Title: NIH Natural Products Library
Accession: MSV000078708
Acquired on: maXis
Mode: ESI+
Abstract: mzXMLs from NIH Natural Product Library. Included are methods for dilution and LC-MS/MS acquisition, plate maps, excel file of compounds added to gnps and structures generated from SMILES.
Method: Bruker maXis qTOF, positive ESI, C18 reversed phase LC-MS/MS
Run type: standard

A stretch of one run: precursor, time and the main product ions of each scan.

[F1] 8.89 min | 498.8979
ms2 = [(105.871,22),(124.934,22),(130.019,22),(151.938,20),(158.966,100),(170.099,34),(172.120,22),(184.914,29),(225.108,22),(226.950,28),(253.872,21),(268.301,20),(291.978,23),(319.222,23),(348.052,28),(363.249,23),(375.200,22),(414.309,21),(485.331,28),(496.326,42),(496.816,28),(497.384,23)]

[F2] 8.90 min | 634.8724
ms2 = [(108.086,43),(145.100,31),(158.968,76),(226.951,100),(282.955,27),(294.939,25),(309.966,24),(310.317,25),(311.293,28),(327.306,23),(352.918,25),(391.244,25),(474.393,25),(502.359,24),(603.391,25),(616.550,25),(631.448,26),(631.965,28),(632.446,36),(632.545,27),(632.601,27),(633.312,27)]

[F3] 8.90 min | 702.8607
ms2 = [(106.949,27),(107.969,24),(125.863,23),(128.950,23),(129.165,25),(129.992,21),(158.966,44),(180.173,28),(197.980,21),(208.150,24),(226.771,20),(226.955,100),(227.960,22),(239.232,20),(295.974,25),(383.909,31),(430.284,21),(447.900,21),(456.862,22),(601.803,27),(664.942,22),(700.847,22)]

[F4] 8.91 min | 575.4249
ms2 = [(125.107,11),(158.956,14),(166.079,13),(198.947,11),(240.947,12),(298.338,12),(299.215,13),(367.200,12),(371.161,17),(377.183,11),(414.276,13),(435.257,12),(463.297,43),(464.310,16),(466.690,13),(493.291,11),(572.434,14),(572.844,12),(573.407,22),(573.422,11),(573.505,17),(575.429,100)]

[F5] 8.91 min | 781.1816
ms2 = [(122.096,59),(123.103,22),(153.048,14),(172.039,16),(226.951,25),(247.140,17),(250.141,12),(268.004,16),(359.257,13),(371.178,13),(439.139,13),(495.273,12),(496.261,14),(518.356,15),(576.422,15),(751.496,12),(757.537,14),(758.786,12),(777.575,15),(778.574,17),(779.502,14),(781.188,100)]

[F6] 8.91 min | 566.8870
ms2 = [(147.887,17),(151.143,24),(158.965,100),(184.890,23),(213.106,26),(226.949,84),(229.006,18),(244.958,19),(282.285,18),(283.273,25),(296.330,20),(426.958,20),(451.128,25),(471.120,23),(510.839,25),(562.856,19),(563.360,31),(563.389,43),(564.346,23),(564.384,36),(564.607,27),(565.364,47)]

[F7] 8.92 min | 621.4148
ms2 = [(158.964,16),(173.082,13),(197.979,14),(205.248,14),(216.933,16),(244.939,15),(246.000,14),(279.333,15),(283.260,15),(311.291,14),(340.357,22),(363.070,16),(385.274,14),(446.258,14),(508.323,16),(518.823,14),(543.379,19),(548.984,14),(584.897,16),(619.423,38),(619.770,16),(621.421,100)]

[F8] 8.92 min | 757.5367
ms2 = [(135.004,16),(147.070,15),(158.963,13),(224.174,14),(226.947,15),(227.194,15),(265.953,15),(278.961,14),(285.007,22),(299.064,16),(326.233,14),(349.032,13),(350.827,15),(385.892,16),(415.038,19),(444.427,15),(463.201,18),(464.757,17),(596.224,14),(630.329,20),(644.484,18),(757.542,100)]

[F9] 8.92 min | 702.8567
ms2 = [(127.132,29),(158.967,21),(189.056,21),(216.917,29),(221.965,22),(226.954,100),(252.874,20),(297.956,22),(312.307,32),(343.141,27),(362.918,28),(369.309,23),(386.874,24),(439.202,21),(472.119,26),(572.930,22),(630.419,26),(646.355,23),(665.403,21),(669.475,22),(670.474,24),(684.467,22)]

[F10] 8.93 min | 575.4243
ms2 = [(107.964,16),(136.109,13),(158.965,16),(165.080,14),(180.933,14),(226.942,14),(268.265,13),(287.185,15),(323.156,12),(352.178,12),(359.155,16),(371.163,21),(419.087,13),(463.307,31),(464.314,22),(481.227,13),(505.339,12),(560.238,12),(572.368,12),(573.225,14),(573.438,16),(575.424,100)]

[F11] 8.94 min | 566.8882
ms2 = [(126.140,27),(150.152,20),(158.964,100),(159.970,21),(168.993,22),(209.118,23),(226.283,22),(226.954,79),(252.969,24),(310.313,19),(315.127,19),(332.097,25),(336.227,20),(469.325,20),(529.238,20),(540.340,21),(547.889,27),(552.735,33),(563.382,32),(564.400,68),(564.490,22),(565.360,26)]

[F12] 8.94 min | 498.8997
ms2 = [(103.981,20),(113.105,25),(123.937,30),(158.965,100),(160.963,19),(172.118,21),(226.956,36),(227.971,28),(256.224,22),(257.085,21),(272.250,17),(334.259,19),(345.220,24),(383.183,19),(395.404,18),(455.170,18),(457.346,19),(480.445,17),(495.229,17),(496.323,18),(497.326,22),(497.385,23)]

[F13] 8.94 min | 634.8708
ms2 = [(127.038,34),(158.964,85),(160.968,58),(201.131,30),(226.951,100),(228.952,49),(240.092,30),(243.953,30),(282.272,32),(283.263,34),(284.853,32),(311.290,28),(348.200,32),(357.987,28),(429.252,29),(433.108,31),(457.380,28),(462.661,32),(529.307,34),(581.038,34),(591.340,42),(609.099,33)]

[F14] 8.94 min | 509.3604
ms2 = [(126.973,55),(172.121,61),(173.118,57),(186.082,42),(189.045,57),(203.064,64),(204.086,56),(235.116,55),(240.907,71),(244.918,53),(263.866,55),(316.801,45),(320.140,58),(343.049,49),(371.166,44),(372.156,48),(405.203,49),(428.045,43),(469.332,53),(470.312,42),(506.331,51),(507.333,100)]

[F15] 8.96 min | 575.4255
ms2 = [(99.021,14),(109.988,10),(130.159,10),(142.939,10),(164.125,11),(184.884,10),(207.123,10),(243.118,14),(301.167,10),(345.198,11),(351.177,23),(415.306,11),(417.418,11),(463.307,17),(494.304,10),(507.848,12),(531.443,11),(557.101,10),(573.328,13),(573.384,22),(573.438,30),(575.427,100)]

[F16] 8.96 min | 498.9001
ms2 = [(140.078,32),(157.108,31),(158.968,100),(159.971,55),(184.887,31),(198.016,35),(199.079,34),(217.106,36),(226.949,53),(231.108,12),(241.173,22),(256.253,36),(270.307,27),(320.874,45),(393.203,28),(444.406,22),(447.298,38),(455.320,35),(480.389,26),(496.297,23),(496.825,29),(497.340,26)]

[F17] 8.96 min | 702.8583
ms2 = [(158.967,34),(188.026,13),(188.099,12),(206.885,13),(218.930,13),(226.951,100),(282.988,12),(284.265,13),(323.092,15),(324.137,14),(371.151,12),(372.152,14),(391.078,12),(402.971,12),(434.319,14),(463.257,13),(481.100,12),(590.373,13),(664.946,12),(699.451,12),(699.679,15),(700.520,16)]

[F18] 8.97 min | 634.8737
ms2 = [(157.103,34),(158.965,52),(159.969,34),(175.030,40),(175.951,31),(218.924,37),(226.950,100),(252.976,31),(283.266,57),(310.246,37),(310.325,42),(311.291,37),(345.213,32),(353.797,31),(362.934,31),(542.559,37),(563.395,37),(598.414,42),(598.915,31),(631.447,39),(632.452,31),(632.510,37)]

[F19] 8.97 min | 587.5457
ms2 = [(131.083,27),(158.967,22),(193.087,23),(226.969,23),(249.109,23),(250.179,68),(300.035,23),(329.249,42),(344.116,24),(349.899,27),(362.191,21),(385.176,24),(421.139,28),(421.204,26),(480.974,22),(518.234,22),(574.957,22),(584.389,26),(584.880,55),(585.157,30),(585.460,36),(587.545,100)]

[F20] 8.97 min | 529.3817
ms2 = [(124.121,41),(131.076,41),(158.965,38),(189.048,50),(200.945,39),(212.163,40),(226.175,34),(226.966,41),(236.999,49),(280.906,43),(312.244,35),(315.188,38),(342.258,91),(361.812,38),(365.897,34),(444.104,48),(449.983,43),(465.285,41),(482.485,48),(526.331,39),(527.322,47),(529.380,100)]

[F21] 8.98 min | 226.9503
ms2 = [(101.891,44),(118.965,47),(129.067,59),(130.946,44),(132.963,66),(139.131,46),(142.069,66),(156.072,49),(158.103,48),(182.084,53),(183.087,51),(184.117,43),(197.104,44),(198.117,44),(209.106,69),(210.114,63),(211.119,100),(212.135,51),(213.109,53),(214.148,51),(223.126,53),(225.140,55)]

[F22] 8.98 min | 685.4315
ms2 = [(123.098,9),(149.049,8),(158.968,9),(174.941,9),(226.956,10),(242.938,8),(245.953,9),(297.280,9),(299.911,11),(360.046,9),(378.828,11),(382.331,11),(395.064,10),(431.284,10),(469.334,10),(475.173,11),(615.507,10),(621.422,10),(627.474,12),(651.446,13),(682.469,9),(685.433,100)]

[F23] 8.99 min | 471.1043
ms2 = [(116.052,62),(117.058,36),(128.148,20),(128.954,15),(129.985,14),(135.007,16),(172.118,100),(173.117,35),(197.981,17),(200.057,15),(200.088,18),(205.091,20),(215.110,21),(226.960,17),(229.112,17),(234.049,23),(263.889,20),(284.269,18),(286.038,18),(363.203,22),(469.384,44),(471.100,36)]

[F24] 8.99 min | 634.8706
ms2 = [(129.998,23),(158.824,21),(158.964,69),(159.968,19),(226.952,100),(227.947,32),(243.139,18),(251.900,17),(301.050,21),(311.298,30),(325.249,18),(371.151,22),(372.360,17),(402.919,23),(505.294,17),(524.492,22),(541.826,21),(599.412,18),(631.494,18),(631.529,20),(631.569,19),(633.031,29)]

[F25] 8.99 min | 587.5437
ms2 = [(158.961,16),(213.010,16),(226.947,15),(227.959,15),(230.101,15),(281.170,13),(281.286,16),(306.126,25),(309.329,14),(312.980,14),(322.763,13),(371.162,15),(376.855,16),(409.144,12),(421.155,13),(422.246,16),(459.332,16),(554.365,15),(583.844,17),(584.358,13),(585.880,13),(587.547,100)]

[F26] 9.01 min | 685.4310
ms2 = [(107.952,8),(151.129,8),(188.108,10),(204.237,10),(226.958,10),(252.878,8),(297.273,9),(318.163,9),(321.220,10),(350.019,8),(355.083,10),(359.017,9),(389.168,10),(391.039,9),(430.933,9),(537.292,9),(548.426,9),(603.543,9),(615.863,10),(618.845,8),(683.393,10),(685.436,100)]

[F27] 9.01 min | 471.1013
ms2 = [(116.053,100),(128.147,42),(129.988,78),(135.007,39),(158.995,46),(162.046,33),(172.118,92),(184.882,32),(198.987,43),(201.013,36),(243.953,36),(284.763,33),(285.028,31),(286.037,37),(298.005,37),(312.315,32),(315.160,32),(368.373,38),(389.259,32),(400.216,36),(403.212,35),(455.349,36)]

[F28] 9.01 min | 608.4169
ms2 = [(149.047,14),(158.033,12),(197.969,14),(200.869,12),(219.087,12),(225.135,14),(226.952,23),(239.100,15),(282.045,15),(282.271,12),(283.266,18),(284.267,14),(293.180,13),(302.021,13),(326.345,12),(333.867,12),(419.010,14),(507.144,13),(565.264,24),(576.390,25),(606.423,15),(608.422,100)]

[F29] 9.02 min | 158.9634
ms2 = [(104.055,27),(106.064,16),(115.049,22),(130.064,6),(135.057,24),(143.074,31),(144.071,20),(145.073,16),(146.086,100),(157.091,21)]

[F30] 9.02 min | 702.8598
ms2 = [(116.073,13),(125.094,11),(129.989,10),(158.966,56),(160.961,9),(226.954,100),(265.976,9),(289.071,11),(325.282,10),(357.148,9),(362.703,11),(362.930,22),(364.932,10),(385.201,10),(410.349,11),(435.187,9),(479.714,9),(501.321,9),(512.821,9),(625.582,9),(699.489,9),(700.637,10)]

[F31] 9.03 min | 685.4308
ms2 = [(184.890,10),(226.952,22),(249.936,11),(264.135,10),(264.931,11),(265.966,13),(283.280,11),(311.290,11),(352.851,10),(352.906,12),(358.067,13),(362.934,11),(592.823,11),(620.515,13),(626.433,12),(651.395,10),(652.417,15),(667.629,10),(682.346,12),(683.454,16),(683.572,11),(685.435,100)]

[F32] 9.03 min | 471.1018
ms2 = [(116.054,64),(121.995,31),(122.096,24),(128.146,29),(135.003,22),(150.101,20),(162.191,21),(168.975,20),(172.116,100),(173.122,43),(187.143,22),(189.021,26),(197.968,20),(200.057,24),(209.118,20),(217.108,29),(225.957,19),(403.143,20),(415.274,33),(469.252,23),(469.312,22),(469.382,24)]

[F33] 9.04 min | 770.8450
ms2 = [(108.089,7),(119.158,8),(158.961,31),(159.968,8),(185.106,9),(213.069,10),(216.921,7),(226.953,100),(243.936,8),(252.881,8),(280.100,8),(294.937,9),(295.981,8),(311.306,9),(312.888,7),(335.199,11),(355.946,7),(362.928,17),(384.763,9),(419.315,9),(442.094,8),(734.915,7)]

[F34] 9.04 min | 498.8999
ms2 = [(116.054,23),(158.965,100),(159.967,20),(162.947,23),(184.893,26),(198.953,21),(221.168,23),(224.938,24),(225.111,23),(226.953,96),(230.925,28),(255.232,23),(257.143,27),(275.010,27),(281.100,21),(302.021,23),(343.315,27),(353.113,23),(371.163,24),(441.809,25),(455.319,31),(496.355,24)]

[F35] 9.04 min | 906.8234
ms2 = [(129.992,11),(158.963,27),(226.950,100),(265.963,8),(294.939,8),(303.122,9),(305.995,10),(311.284,9),(353.925,9),(362.931,16),(363.215,10),(413.261,11),(430.912,35),(431.933,10),(437.190,9),(498.896,11),(499.962,8),(603.601,8),(642.718,8),(665.455,8),(676.472,9),(760.982,9)]

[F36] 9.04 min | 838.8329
ms2 = [(158.965,47),(173.077,10),(226.795,10),(226.952,100),(228.200,11),(243.935,9),(257.108,10),(265.959,12),(279.321,10),(294.949,10),(311.295,13),(348.854,15),(362.925,20),(363.926,11),(380.811,13),(401.932,9),(408.915,11),(419.026,11),(430.915,18),(446.919,12),(833.336,10),(837.200,19)]

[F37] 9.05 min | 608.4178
ms2 = [(144.968,8),(158.977,8),(197.984,8),(212.201,8),(227.964,10),(265.966,8),(275.217,8),(279.746,8),(299.177,8),(311.305,7),(337.198,7),(352.899,8),(390.861,7),(418.989,9),(476.975,11),(543.310,8),(564.278,10),(605.431,9),(606.367,11),(606.886,8),(606.917,10),(608.419,100)]

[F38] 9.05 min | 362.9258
ms2 = [(119.082,35),(122.093,28),(158.964,100),(160.973,31),(226.945,34),(228.946,41),(239.155,25),(248.105,41),(251.048,9),(268.294,27),(299.046,53),(319.150,26),(325.360,23),(326.334,15),(335.158,33),(336.983,37),(344.134,25),(344.237,24),(349.133,21),(360.224,24),(360.360,16),(361.111,30)]

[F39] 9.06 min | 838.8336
ms2 = [(158.882,8),(158.963,30),(161.105,7),(174.942,9),(176.148,7),(193.131,8),(202.092,8),(226.952,100),(230.941,7),(252.881,8),(329.249,8),(330.246,9),(362.930,37),(371.164,10),(416.276,10),(430.913,20),(469.949,7),(536.161,8),(595.787,7),(669.413,7),(766.840,7),(837.205,9)]

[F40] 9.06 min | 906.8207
ms2 = [(158.963,17),(194.961,17),(205.773,12),(221.115,13),(225.045,13),(226.953,100),(242.194,13),(242.922,13),(243.096,13),(265.965,19),(303.042,15),(305.291,15),(311.927,15),(323.056,16),(362.928,18),(379.925,13),(411.946,15),(430.917,32),(431.923,13),(517.948,13),(897.305,14),(904.096,14)]

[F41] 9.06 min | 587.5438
ms2 = [(96.092,21),(143.947,16),(147.000,21),(158.965,16),(222.897,18),(226.952,36),(244.840,20),(273.089,18),(282.172,18),(309.335,18),(311.299,22),(332.246,18),(385.177,20),(398.274,25),(408.065,20),(418.246,17),(474.301,36),(565.333,21),(584.902,18),(585.542,18),(585.863,18),(587.538,100)]

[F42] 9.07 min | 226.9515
ms2 = [(154.064,16),(158.102,34),(167.073,39),(168.079,31),(169.099,24),(171.095,30),(182.083,47),(183.094,22),(185.090,34),(185.112,31),(185.136,34),(196.082,27),(196.108,25),(197.095,19),(198.114,100),(199.115,31),(199.781,13),(200.136,24),(209.109,58),(210.110,32),(212.131,44),(225.138,36)]

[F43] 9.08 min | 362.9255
ms2 = [(132.960,46),(158.964,100),(166.968,38),(184.884,58),(223.129,33),(226.946,74),(227.026,41),(243.164,38),(261.116,54),(303.181,27),(344.326,37),(345.235,42),(360.084,42),(360.156,27),(361.218,27)]

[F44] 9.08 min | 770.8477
ms2 = [(104.006,9),(158.965,63),(159.967,9),(174.851,11),(202.982,9),(226.951,100),(227.965,10),(228.955,11),(242.947,7),(260.929,8),(268.774,8),(295.091,7),(298.967,8),(362.931,33),(371.158,7),(372.840,9),(422.880,8),(430.929,8),(498.907,9),(522.015,7),(640.554,7),(768.814,7)]

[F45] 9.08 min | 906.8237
ms2 = [(158.964,24),(159.967,10),(160.973,9),(170.960,13),(221.082,8),(226.244,9),(226.951,100),(251.976,10),(265.962,11),(283.271,14),(304.951,10),(359.039,14),(362.924,22),(430.918,33),(431.904,10),(432.911,8),(483.220,8),(498.654,10),(498.902,20),(500.907,10),(631.804,8),(664.494,8)]

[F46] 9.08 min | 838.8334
ms2 = [(103.017,7),(130.157,7),(137.845,9),(158.963,28),(191.169,8),(207.220,8),(226.952,100),(227.949,10),(228.959,10),(265.959,10),(271.004,7),(286.026,7),(294.941,30),(296.995,7),(302.059,7),(362.927,38),(380.236,8),(385.196,7),(430.915,16),(498.925,8),(835.479,10),(837.176,9)]

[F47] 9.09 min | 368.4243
ms2 = [(186.020,21),(216.923,15),(222.134,18),(282.275,15),(284.836,20),(297.153,21),(300.746,19),(301.136,20),(301.229,19),(309.227,15),(316.277,25),(324.331,46),(325.324,15),(340.165,17),(349.330,18),(352.189,23),(366.377,18),(368.422,100)]

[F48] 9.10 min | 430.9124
ms2 = [(107.048,26),(146.983,28),(158.962,89),(175.858,28),(203.055,33),(216.141,30),(226.166,25),(226.953,24),(235.204,30),(241.209,17),(262.958,11),(278.197,26),(300.901,20),(309.275,26),(311.292,100),(312.299,36),(314.128,11),(339.046,11),(368.192,26),(371.150,21),(413.195,11),(429.319,20)]

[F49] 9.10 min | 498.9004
ms2 = [(122.095,23),(144.939,29),(153.877,23),(157.857,24),(158.963,100),(160.966,25),(162.957,21),(176.968,19),(226.954,24),(228.967,28),(230.923,22),(236.065,22),(246.899,23),(298.908,17),(314.170,17),(326.010,18),(351.222,23),(358.205,18),(361.240,21),(365.120,20),(371.171,22),(496.323,23)]

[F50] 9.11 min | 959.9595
ms2 = [(99.992,30),(129.987,30),(158.960,30),(226.953,100),(242.924,33),(245.073,36),(266.975,31),(284.930,30),(362.913,33),(380.915,31),(400.885,29),(401.943,33),(419.066,33),(420.895,32),(430.917,51),(431.911,33),(469.907,29),(491.854,30),(566.885,39),(619.239,29),(796.305,31),(889.540,32)]

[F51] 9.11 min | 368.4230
ms2 = [(114.092,86),(121.103,100),(153.122,84),(184.889,52),(190.099,10),(207.822,70),(209.135,72),(223.986,80),(225.137,90),(268.265,74),(282.282,88),(310.140,42),(324.336,72),(325.105,16),(346.071,10),(366.186,58)]

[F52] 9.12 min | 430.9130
ms2 = [(133.130,26),(134.152,18),(148.947,12),(149.078,8),(158.960,19),(158.990,21),(226.953,34),(311.000,12),(311.297,100),(312.294,17),(358.993,5),(403.238,15),(412.362,20),(418.239,10),(428.271,20),(429.312,22)]

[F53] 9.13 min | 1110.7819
ms2 = [(130.987,32),(165.966,28),(174.938,30),(216.932,42),(226.953,100),(294.942,77),(303.128,39),(362.924,59),(366.914,29),(389.717,35),(393.111,27),(395.130,36),(430.917,54),(431.913,28),(456.822,30),(498.965,30),(566.894,34),(601.420,27),(629.324,39),(634.873,32),(635.889,32),(1096.934,27)]

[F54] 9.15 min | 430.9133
ms2 = [(124.838,20),(158.962,88),(159.960,15),(178.117,18),(226.952,30),(232.207,23),(247.109,30),(311.000,30),(311.294,100),(311.692,6),(312.296,26),(333.248,17),(393.242,20),(429.248,17),(429.306,17),(429.330,16)]

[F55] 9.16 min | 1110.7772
ms2 = [(158.128,29),(226.952,100),(227.969,22),(242.920,45),(289.175,20),(310.162,21),(337.187,23),(352.914,21),(362.927,39),(364.931,23),(429.083,23),(430.918,44),(450.874,30),(498.904,47),(508.152,30),(566.431,24),(566.891,34),(613.932,26),(634.875,28),(640.201,24),(891.929,26),(901.776,23)]

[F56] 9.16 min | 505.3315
ms2 = [(184.889,35),(185.884,23),(201.044,11),(226.951,19),(246.887,19),(313.205,19),(317.272,15),(365.102,11),(366.968,15),(371.170,26),(383.101,11),(400.776,13),(437.235,16),(438.205,17),(451.170,14),(457.287,16),(463.193,16),(469.256,17),(488.994,8),(503.309,24),(505.327,100)]

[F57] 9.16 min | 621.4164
ms2 = [(158.962,20),(226.055,22),(265.965,20),(277.209,17),(283.078,18),(305.069,20),(311.298,25),(315.058,19),(321.123,22),(333.070,49),(335.071,25),(428.230,18),(505.191,20),(521.204,27),(522.217,23),(524.225,18),(554.374,17),(565.370,17),(619.225,17),(619.418,42),(619.620,19),(621.411,100)]

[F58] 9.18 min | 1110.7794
ms2 = [(109.948,27),(122.137,28),(162.967,29),(226.950,100),(242.922,27),(279.330,26),(294.937,28),(336.939,34),(352.876,31),(362.930,54),(370.174,24),(377.123,32),(378.913,26),(379.933,26),(429.190,28),(430.916,43),(468.752,35),(469.920,24),(634.860,25),(735.281,30),(801.724,24),(838.854,31)]

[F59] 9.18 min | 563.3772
ms2 = [(158.963,45),(186.884,23),(226.951,33),(230.923,26),(246.100,21),(251.174,35),(254.891,23),(281.297,46),(282.280,21),(293.149,24),(309.321,28),(324.331,24),(376.677,23),(409.876,31),(436.990,23),(506.310,26),(542.632,29),(542.960,33),(543.286,21),(561.303,22),(561.394,51),(563.377,100)]

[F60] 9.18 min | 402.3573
ms2 = [(129.987,10),(162.936,30),(197.977,22),(200.136,11),(265.962,32),(283.262,49),(284.264,100),(299.232,34),(323.174,9),(347.209,18),(385.192,31),(400.207,28)]

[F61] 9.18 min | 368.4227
ms2 = [(107.087,31),(119.084,33),(183.119,26),(208.043,26),(228.173,24),(242.879,20),(282.272,27),(284.997,22),(301.136,25),(324.327,26),(325.319,25),(351.946,10),(368.423,100)]

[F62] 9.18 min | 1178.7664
ms2 = [(158.964,85),(226.953,59),(266.816,30),(277.146,35),(294.934,35),(315.138,41),(362.936,68),(385.849,41),(430.919,70),(471.207,40),(480.873,36),(498.913,100),(502.841,41),(566.882,29),(636.807,29),(652.792,32),(688.733,38),(769.101,40),(777.014,32),(847.819,42),(1122.928,34),(1162.657,30)]

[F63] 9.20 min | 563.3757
ms2 = [(146.831,34),(158.963,83),(184.890,55),(213.167,40),(226.948,52),(257.999,44),(282.279,32),(289.910,27),(331.220,34),(337.151,39),(357.148,35),(365.262,37),(436.965,27),(458.254,30),(513.618,45),(542.966,53),(543.226,40),(544.605,29),(560.323,32),(560.436,50),(561.397,96),(563.379,100)]
